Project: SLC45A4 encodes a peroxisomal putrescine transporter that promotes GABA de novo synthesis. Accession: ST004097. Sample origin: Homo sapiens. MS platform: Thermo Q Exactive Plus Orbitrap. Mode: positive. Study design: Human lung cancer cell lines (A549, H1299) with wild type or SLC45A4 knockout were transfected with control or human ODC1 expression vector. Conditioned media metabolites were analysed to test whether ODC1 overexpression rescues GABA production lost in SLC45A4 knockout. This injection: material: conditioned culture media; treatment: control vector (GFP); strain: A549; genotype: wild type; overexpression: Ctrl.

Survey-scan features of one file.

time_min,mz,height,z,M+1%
11.02,114.067,3.9e4,-,-
11.02,310.222,3.9e4,-,-
11.02,164.092,4.6e4,-,-
11.03,451.288,4.1e4,-,-
11.03,256.263,4.0e4,-,-
11.03,584.356,5.2e4,-,-
11.04,117.066,3.9e4,-,-
11.04,460.276,4.3e4,-,-
11.05,207.087,4.0e4,-,-
11.06,224.186,5.2e4,-,-
11.06,188.092,4.0e4,-,-
11.06,309.217,4.0e4,-,-
11.08,105.043,4.1e4,-,-
11.08,266.160,4.1e4,-,-
11.09,399.178,7.7e4,-,-
11.09,181.063,5.4e4,-,-
11.09,200.237,4.1e4,-,-
11.10,153.103,4.2e4,-,-
11.10,114.067,3.8e4,-,-
11.11,540.330,4.1e4,-,-
11.13,584.356,4.6e4,-,-
11.13,197.128,4.1e4,-,-
11.14,564.359,4.0e4,-,-
11.15,121.102,1.1e5,-,-
11.15,120.104,8.6e4,-,-
11.16,98.061,4.0e4,-,-
11.17,215.125,5.8e4,-,-
11.17,247.227,4.2e4,-,-
11.17,206.129,4.0e4,-,-
11.17,385.090,7.3e4,-,-
11.17,503.330,4.3e4,-,-
11.19,123.112,5.8e4,-,-
11.19,157.080,4.9e4,-,-
11.21,540.330,4.1e4,-,-
11.21,278.211,4.0e4,-,-
11.21,160.097,3.9e4,-,-
11.22,143.082,4.3e4,-,-
11.22,222.149,3.8e4,-,-
11.24,161.117,4.5e4,-,-
11.24,259.105,3.8e4,-,-
11.25,262.907,4.0e4,-,-
11.27,152.130,4.1e4,-,-
11.27,140.138,1.2e5,-,-
11.27,140.141,9.8e4,-,-
11.28,91.114,4.6e4,-,-
11.31,175.001,3.8e4,-,-
11.32,207.159,4.9e4,-,-
11.32,222.149,4.1e4,-,-
11.33,460.276,4.3e4,-,-
11.33,198.185,4.2e4,-,-
11.34,84.045,4.0e4,-,-
11.38,414.270,4.0e4,-,-
11.38,198.113,3.9e4,-,-
11.39,174.149,4.0e4,-,-
11.41,138.066,4.0e4,-,-
11.42,158.097,4.1e4,-,-
11.44,76.103,8.0e4,-,-
11.44,131.057,3.9e4,-,-
11.44,680.442,4.1e4,-,-
11.47,481.317,4.2e4,-,-
11.48,191.077,7.9e4,-,-
11.48,157.083,3.8e4,-,-
11.49,105.043,4.4e4,-,-
11.50,169.095,8.3e4,-,-
11.50,200.201,4.1e4,-,-
11.51,328.212,3.8e4,-,-
11.52,131.057,4.5e4,-,-
11.52,160.097,4.0e4,-,-
11.53,244.227,4.0e4,-,-
11.54,148.116,1.3e5,-,-
11.57,628.383,4.2e4,-,-
11.59,99.092,9.5e4,-,-
11.59,131.090,3.9e4,-,-
11.59,338.108,3.8e4,-,-
11.60,310.222,3.9e4,-,-
11.60,240.131,3.9e4,-,-
11.61,203.934,4.5e4,-,-
11.64,268.176,3.9e4,-,-
11.64,222.170,3.9e4,-,-
11.65,128.071,1.0e5,-,-
11.68,584.357,4.1e4,-,-
11.75,256.154,4.0e4,-,-
11.76,120.103,4.2e4,-,-
11.76,198.113,3.9e4,-,-
11.76,151.087,3.8e4,-,-
11.78,160.062,4.3e4,-,-
11.78,131.082,3.8e4,-,-
11.80,174.149,4.0e4,-,-
11.85,366.139,4.8e4,-,-
11.85,230.139,4.2e4,-,-
11.88,214.984,4.5e4,-,-
11.93,241.050,3.9e4,-,-
11.96,151.087,4.1e4,-,-
11.97,184.073,1.1e5,-,-
11.97,134.118,4.0e4,-,-
11.98,113.054,3.9e4,-,-
11.99,222.149,3.8e4,-,-
11.99,256.264,4.1e4,-,-
12.02,481.317,4.1e4,-,-
12.04,131.057,3.9e4,-,-
12.08,310.222,4.0e4,-,-
12.08,301.056,4.0e4,-,-
12.10,143.082,3.8e4,-,-
12.11,259.115,3.9e4,-,-
12.12,186.995,3.9e4,-,-
12.13,117.066,4.0e4,-,-
12.14,328.212,4.1e4,-,-
12.14,134.118,4.0e4,-,-
12.17,89.048,4.0e4,-,-
12.19,163.983,4.3e4,-,-
12.19,131.082,3.8e4,-,-
12.22,202.994,4.1e4,-,-
12.24,139.988,6.2e4,-,-
12.24,200.005,4.1e4,-,-
12.27,338.108,4.5e4,-,-
12.29,650.396,4.0e4,-,-
12.33,317.209,4.0e4,-,-
12.33,188.092,4.0e4,-,-
12.40,354.264,4.1e4,-,-
12.40,248.170,3.8e4,-,-
12.43,208.935,4.4e4,-,-
12.45,540.330,4.7e4,-,-
12.45,650.396,4.3e4,-,-
12.49,606.369,6.0e4,-,-
12.49,503.330,4.6e4,-,-
12.51,220.044,4.4e4,-,-
12.51,256.155,3.9e4,-,-
12.52,337.899,5.5e4,-,-
12.52,98.061,4.2e4,-,-
12.52,584.356,6.0e4,-,-
12.52,429.275,4.5e4,-,-
12.52,227.128,4.2e4,-,-
12.54,158.922,4.6e4,-,-
12.54,258.103,4.0e4,-,-
12.54,496.304,3.9e4,-,-
12.55,143.082,4.1e4,-,-
12.55,150.113,4.0e4,-,-
12.57,628.383,4.7e4,-,-
12.57,127.123,3.8e4,-,-
12.57,245.099,4.3e4,-,-
12.58,131.057,4.2e4,-,-
12.59,200.005,3.9e4,-,-
12.60,146.093,4.2e4,-,-
12.60,231.084,7.3e4,-,-
12.60,262.907,5.2e4,-,-
12.60,205.033,5.1e4,-,-
12.61,222.149,4.2e4,-,-
12.61,372.260,4.2e4,-,-
12.61,226.165,3.9e4,-,-
12.61,112.076,3.9e4,-,-
12.61,451.288,3.9e4,-,-
12.61,168.946,3.9e4,-,-
12.61,115.123,4.4e4,-,-
12.62,173.078,1.6e5,-,-
12.62,117.066,4.2e4,-,-
12.63,680.442,5.0e4,-,-
12.63,205.107,4.0e4,-,-
12.63,174.149,4.0e4,-,-
12.63,167.107,3.9e4,-,-
12.64,98.061,4.4e4,-,-
12.66,233.100,6.3e4,-,-
12.66,157.084,4.2e4,-,-
12.66,166.098,3.9e4,-,-
12.69,120.102,5.3e4,-,-
12.69,76.076,3.9e4,-,-
12.70,153.103,4.6e4,-,-
12.71,150.113,4.3e4,-,-
12.71,111.017,4.3e4,-,-
12.72,156.949,7.4e4,-,-
12.72,252.171,5.9e4,-,-
12.72,177.038,4.7e4,-,-
12.72,446.260,4.2e4,-,-
12.72,414.270,3.9e4,-,-
12.72,183.113,3.9e4,-,-
12.72,372.259,3.8e4,-,-
12.72,153.206,5.0e4,-,-
12.72,268.176,3.9e4,-,-
12.72,392.288,3.8e4,-,-
12.73,207.159,4.1e4,-,-
12.73,157.050,3.9e4,-,-
12.74,200.023,1.0e5,-,-
12.75,186.995,5.9e4,-,-
12.76,317.209,4.1e4,-,-
12.76,133.983,4.1e4,-,-
12.76,176.139,1.9e5,-,-
12.77,241.050,6.5e4,-,-
12.77,650.396,4.5e4,-,-
12.78,318.264,4.8e4,-,-
12.78,89.048,4.1e4,-,-
12.79,503.330,4.1e4,-,-
12.81,244.166,4.5e4,-,-
12.82,128.107,4.1e4,-,-
12.82,309.217,4.0e4,-,-
12.83,178.123,1.7e5,-,-
12.84,481.317,6.3e4,-,-
12.84,222.005,7.9e4,-,-
12.84,157.170,5.3e4,-,-
12.85,181.170,7.7e4,-,-
12.85,226.165,4.0e4,-,-
12.85,203.934,5.3e4,-,-
